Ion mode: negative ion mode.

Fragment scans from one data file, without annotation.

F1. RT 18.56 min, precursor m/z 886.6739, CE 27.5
mz=61.988 height=94 / mz=72.993 height=100 / mz=78.959 height=40 / mz=146.966 height=38

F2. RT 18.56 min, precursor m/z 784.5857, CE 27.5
mz=61.988 height=89 / mz=78.959 height=100

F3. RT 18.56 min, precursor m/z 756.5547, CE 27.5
mz=61.988 height=81 / mz=78.959 height=100 / mz=96.970 height=79

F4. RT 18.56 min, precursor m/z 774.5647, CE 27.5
mz=61.988 height=66 / mz=78.959 height=85 / mz=96.970 height=100 / mz=98.336 height=34

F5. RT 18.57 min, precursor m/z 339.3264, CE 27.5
mz=68.996 height=9 / mz=92.996 height=14 / mz=112.986 height=7 / mz=158.987 height=20 / mz=196.984 height=4 / mz=274.975 height=3 / mz=339.326 height=100

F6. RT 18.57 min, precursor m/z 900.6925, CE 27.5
mz=87.009 height=100 / mz=112.986 height=24 / mz=129.976 height=53 / mz=146.966 height=18

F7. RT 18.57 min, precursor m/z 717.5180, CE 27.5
mz=61.988 height=84 / mz=78.959 height=100 / mz=168.043 height=37

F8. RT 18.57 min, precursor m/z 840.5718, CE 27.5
mz=61.988 height=100 / mz=78.959 height=7 / mz=98.335 height=7 / mz=146.966 height=3

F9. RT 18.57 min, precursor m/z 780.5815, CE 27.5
mz=61.988 height=100 / mz=78.959 height=16 / mz=115.921 height=63 / mz=146.966 height=19 / mz=158.975 height=28 / mz=168.043 height=7

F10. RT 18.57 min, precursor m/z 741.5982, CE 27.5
mz=61.988 height=100 / mz=78.959 height=15 / mz=96.970 height=8 / mz=146.966 height=12

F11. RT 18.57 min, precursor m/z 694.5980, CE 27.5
mz=61.988 height=100 / mz=72.993 height=12 / mz=78.959 height=9 / mz=168.043 height=9

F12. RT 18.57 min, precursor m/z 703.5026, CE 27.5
mz=61.988 height=74 / mz=78.959 height=100 / mz=98.335 height=51 / mz=146.966 height=56

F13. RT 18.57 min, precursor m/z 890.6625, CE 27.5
mz=61.988 height=100 / mz=78.959 height=18 / mz=98.334 height=10

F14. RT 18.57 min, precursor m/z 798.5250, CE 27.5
mz=61.988 height=100 / mz=78.959 height=16 / mz=168.043 height=6

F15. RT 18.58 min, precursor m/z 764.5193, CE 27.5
mz=61.988 height=100

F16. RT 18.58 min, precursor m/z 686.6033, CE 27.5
mz=61.988 height=100 / mz=63.993 height=15 / mz=68.769 height=11 / mz=78.959 height=10

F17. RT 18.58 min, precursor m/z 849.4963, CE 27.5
mz=61.988 height=100 / mz=78.959 height=3 / mz=112.986 height=4 / mz=146.966 height=60

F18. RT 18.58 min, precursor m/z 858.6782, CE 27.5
mz=61.988 height=100 / mz=78.959 height=36 / mz=146.966 height=23

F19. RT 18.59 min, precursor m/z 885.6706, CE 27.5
mz=61.988 height=52 / mz=72.993 height=100 / mz=78.959 height=17 / mz=146.966 height=28 / mz=168.043 height=9

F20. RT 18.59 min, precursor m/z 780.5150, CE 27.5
mz=61.988 height=100 / mz=78.959 height=15 / mz=115.921 height=35 / mz=146.966 height=18 / mz=158.975 height=15

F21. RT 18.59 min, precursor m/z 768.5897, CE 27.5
mz=61.988 height=100 / mz=78.959 height=53 / mz=98.334 height=12 / mz=138.980 height=11

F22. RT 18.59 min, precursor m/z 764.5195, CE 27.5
mz=61.988 height=100

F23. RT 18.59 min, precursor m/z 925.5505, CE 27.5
mz=112.986 height=100 / mz=146.966 height=21

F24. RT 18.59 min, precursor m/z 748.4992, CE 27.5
mz=61.988 height=71 / mz=78.959 height=100 / mz=98.335 height=25 / mz=168.043 height=41

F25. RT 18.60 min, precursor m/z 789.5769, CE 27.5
mz=61.988 height=43 / mz=78.959 height=100 / mz=96.970 height=42 / mz=98.335 height=12

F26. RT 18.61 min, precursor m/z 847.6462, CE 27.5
mz=61.988 height=100 / mz=78.959 height=19 / mz=146.966 height=11 / mz=168.043 height=7

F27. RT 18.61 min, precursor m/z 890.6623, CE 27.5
mz=61.988 height=100 / mz=78.959 height=13

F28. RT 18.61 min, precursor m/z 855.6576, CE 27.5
mz=61.988 height=91 / mz=78.959 height=100 / mz=96.970 height=26 / mz=125.001 height=66 / mz=146.966 height=24 / mz=168.043 height=22

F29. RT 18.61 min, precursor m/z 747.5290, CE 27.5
mz=61.988 height=81 / mz=78.959 height=100 / mz=98.336 height=31 / mz=168.043 height=43

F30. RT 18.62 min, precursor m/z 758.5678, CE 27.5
mz=61.988 height=88 / mz=78.959 height=99 / mz=96.970 height=100 / mz=98.336 height=14

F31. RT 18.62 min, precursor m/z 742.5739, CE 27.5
mz=61.988 height=64 / mz=78.959 height=100 / mz=96.970 height=29

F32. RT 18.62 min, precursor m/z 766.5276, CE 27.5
mz=61.988 height=100 / mz=78.959 height=11

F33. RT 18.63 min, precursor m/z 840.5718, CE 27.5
mz=61.988 height=100 / mz=78.959 height=6 / mz=146.966 height=4 / mz=168.043 height=3

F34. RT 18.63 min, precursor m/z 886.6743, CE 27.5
mz=61.988 height=67 / mz=72.993 height=100 / mz=78.959 height=21 / mz=146.966 height=29

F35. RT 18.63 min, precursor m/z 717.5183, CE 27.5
mz=61.988 height=75 / mz=68.780 height=19 / mz=78.959 height=100 / mz=98.334 height=31 / mz=168.043 height=42

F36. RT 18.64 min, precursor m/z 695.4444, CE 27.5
mz=61.988 height=100 / mz=72.993 height=11 / mz=78.959 height=12 / mz=168.043 height=8

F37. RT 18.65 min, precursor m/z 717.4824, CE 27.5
mz=61.988 height=50 / mz=78.959 height=100 / mz=168.043 height=37

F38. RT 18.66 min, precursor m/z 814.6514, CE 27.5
mz=61.988 height=100 / mz=78.959 height=67 / mz=112.986 height=58

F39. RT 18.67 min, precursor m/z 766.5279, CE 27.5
mz=61.988 height=100 / mz=78.959 height=13 / mz=303.231 height=9

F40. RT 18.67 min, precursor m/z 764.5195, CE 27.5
mz=61.988 height=100

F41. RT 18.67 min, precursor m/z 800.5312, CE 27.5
mz=61.988 height=100 / mz=78.959 height=21

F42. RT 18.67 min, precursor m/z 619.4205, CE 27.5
mz=61.988 height=93 / mz=78.959 height=100 / mz=96.970 height=75

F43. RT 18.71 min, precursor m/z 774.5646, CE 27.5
mz=61.988 height=100 / mz=78.959 height=89 / mz=96.970 height=100 / mz=98.335 height=20

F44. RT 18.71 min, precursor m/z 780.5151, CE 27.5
mz=61.988 height=100 / mz=78.959 height=16 / mz=115.921 height=64 / mz=146.966 height=19 / mz=158.975 height=33 / mz=168.043 height=6

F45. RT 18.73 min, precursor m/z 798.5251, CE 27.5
mz=61.988 height=100 / mz=78.959 height=16 / mz=98.334 height=4 / mz=168.043 height=6

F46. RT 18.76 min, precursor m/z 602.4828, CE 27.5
mz=61.988 height=100 / mz=78.959 height=39 / mz=96.970 height=13 / mz=98.335 height=13

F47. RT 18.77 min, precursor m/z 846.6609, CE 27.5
mz=61.988 height=100 / mz=78.959 height=15 / mz=98.334 height=11 / mz=146.966 height=14

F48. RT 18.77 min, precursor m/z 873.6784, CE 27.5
mz=61.988 height=100

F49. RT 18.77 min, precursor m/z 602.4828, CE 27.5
mz=61.988 height=100 / mz=78.959 height=26 / mz=98.337 height=10

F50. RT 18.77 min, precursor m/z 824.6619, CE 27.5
mz=61.988 height=71 / mz=72.993 height=100 / mz=78.959 height=15 / mz=98.339 height=12

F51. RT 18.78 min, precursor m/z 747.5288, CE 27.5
mz=61.988 height=100 / mz=78.959 height=52

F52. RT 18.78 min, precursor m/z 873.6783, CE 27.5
mz=61.988 height=100

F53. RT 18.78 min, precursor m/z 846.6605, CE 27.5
mz=61.988 height=100 / mz=78.959 height=17 / mz=98.336 height=17

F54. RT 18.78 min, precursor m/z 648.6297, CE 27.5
mz=61.988 height=100 / mz=392.390 height=73

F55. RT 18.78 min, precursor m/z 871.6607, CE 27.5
mz=61.988 height=100 / mz=78.959 height=8 / mz=146.966 height=3 / mz=168.043 height=3

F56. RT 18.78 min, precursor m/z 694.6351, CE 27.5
mz=61.988 height=100 / mz=78.959 height=6 / mz=168.043 height=6

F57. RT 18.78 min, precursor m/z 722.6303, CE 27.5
mz=61.988 height=37 / mz=72.993 height=100 / mz=98.339 height=10

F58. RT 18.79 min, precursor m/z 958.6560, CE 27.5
mz=98.335 height=3 / mz=146.966 height=100

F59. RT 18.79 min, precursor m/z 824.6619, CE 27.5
mz=61.988 height=93 / mz=72.993 height=100 / mz=98.334 height=10 / mz=146.966 height=10

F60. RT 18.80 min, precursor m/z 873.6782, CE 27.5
mz=61.988 height=100
